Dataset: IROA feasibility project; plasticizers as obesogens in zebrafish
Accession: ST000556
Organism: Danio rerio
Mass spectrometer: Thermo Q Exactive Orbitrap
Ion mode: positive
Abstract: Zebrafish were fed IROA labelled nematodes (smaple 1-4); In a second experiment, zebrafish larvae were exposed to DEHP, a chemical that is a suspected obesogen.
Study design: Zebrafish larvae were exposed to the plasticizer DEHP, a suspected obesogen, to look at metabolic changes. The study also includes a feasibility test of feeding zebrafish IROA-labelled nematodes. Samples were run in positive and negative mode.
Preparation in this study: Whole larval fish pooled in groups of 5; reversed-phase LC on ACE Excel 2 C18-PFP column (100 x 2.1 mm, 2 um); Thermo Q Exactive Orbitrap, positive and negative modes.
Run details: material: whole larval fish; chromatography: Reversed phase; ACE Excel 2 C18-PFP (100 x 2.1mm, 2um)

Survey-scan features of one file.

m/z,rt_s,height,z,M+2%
121.072,63,6.2e4,-,-
244.129,63,4.4e4,-,-
148.060,63,7.1e4,-,-
216.072,64,8.9e4,-,-
175.071,64,4.3e4,-,-
185.065,65,2.0e5,1,-
171.185,65,4.9e4,-,-
172.044,65,6.1e4,-,-
141.054,65,7.5e4,-,-
160.536,65,2.8e5,-,-
163.038,65,2.7e5,2,-
142.525,65,1.2e5,-,-
79.520,65,1.1e5,-,-
157.049,65,1.0e5,-,-
289.022,65,9.6e4,-,-
171.025,65,4.8e4,-,-
102.535,65,4.8e4,-,-
224.043,65,4.2e4,-,-
173.164,66,2.1e5,1,-
126.066,66,1.5e5,-,-
80.050,66,4.7e4,-,-
99.584,66,4.7e4,-,-
122.586,66,8.0e4,-,-
244.165,66,6.7e4,-,-
142.047,66,6.5e4,-,-
119.083,66,9.6e4,-,-
123.103,66,4.2e4,-,-
202.039,66,4.2e4,-,-
141.071,67,5.0e4,-,-
285.084,67,4.8e4,-,-
328.208,67,4.3e4,-,-
158.105,67,1.1e5,2,-
145.594,68,1.6e5,-,-
196.100,68,8.5e4,-,-
434.119,68,6.6e4,-,-
159.076,68,4.4e4,-,-
138.059,68,5.8e4,-,-
90.503,68,5.3e4,-,-
255.096,69,1.8e5,1,-
167.110,69,5.6e4,-,-
180.021,69,6.5e4,-,-
123.055,69,6.0e4,-,-
74.096,69,3.0e5,-,-
146.007,69,2.6e5,-,-
88.506,69,1.7e5,-,-
176.008,69,9.7e4,-,-
203.999,69,8.9e4,-,-
109.521,69,7.7e4,-,-
256.959,69,7.4e4,-,-
97.994,69,7.4e4,-,-
319.001,69,5.4e4,-,-
118.025,69,5.1e4,-,-
195.948,69,5.0e4,-,-
137.503,69,4.8e4,-,-
325.042,69,4.4e4,-,-
240.986,70,3.6e5,1,11
178.945,70,2.5e5,1,-
100.014,70,2.2e5,-,-
180.983,70,2.1e5,1,-
118.508,70,2.0e5,-,-
181.012,70,1.4e5,-,-
219.972,70,1.1e5,-,-
137.999,70,1.0e5,-,-
116.977,70,8.3e4,-,-
176.128,70,7.5e4,-,-
117.003,70,6.8e4,-,-
196.956,70,6.3e4,-,-
79.501,70,4.5e4,-,-
139.053,70,2.7e5,-,-
124.079,70,1.6e5,1,-
102.003,70,1.2e5,-,-
110.017,70,7.6e4,-,-
90.548,70,5.0e4,-,-
98.509,70,4.6e4,-,-
203.150,70,2.1e5,1,-
106.517,70,1.1e5,-,-
98.013,70,5.4e4,-,-
130.590,70,3.3e5,-,-
129.102,70,2.6e5,1,-
121.096,70,9.8e4,-,-
91.524,70,6.2e4,-,-
123.103,71,6.1e4,-,-
260.171,71,2.2e5,1,-
268.112,71,6.6e4,-,-
173.092,71,6.2e4,-,-
282.153,71,4.4e4,-,-
112.050,71,6.9e4,-,-
113.009,71,4.3e4,-,-
122.014,71,4.2e4,-,-
244.129,72,3.5e5,-,-
188.022,72,2.2e5,1,-
203.114,72,1.8e5,1,-
201.620,72,1.7e5,2,-
236.110,72,1.6e5,1,-
197.612,72,7.8e4,2,-
142.086,72,5.9e4,-,-
147.112,72,4.9e4,-,-
119.018,72,3.3e5,-,-
106.023,72,3.2e5,-,-
170.012,72,2.3e5,1,-
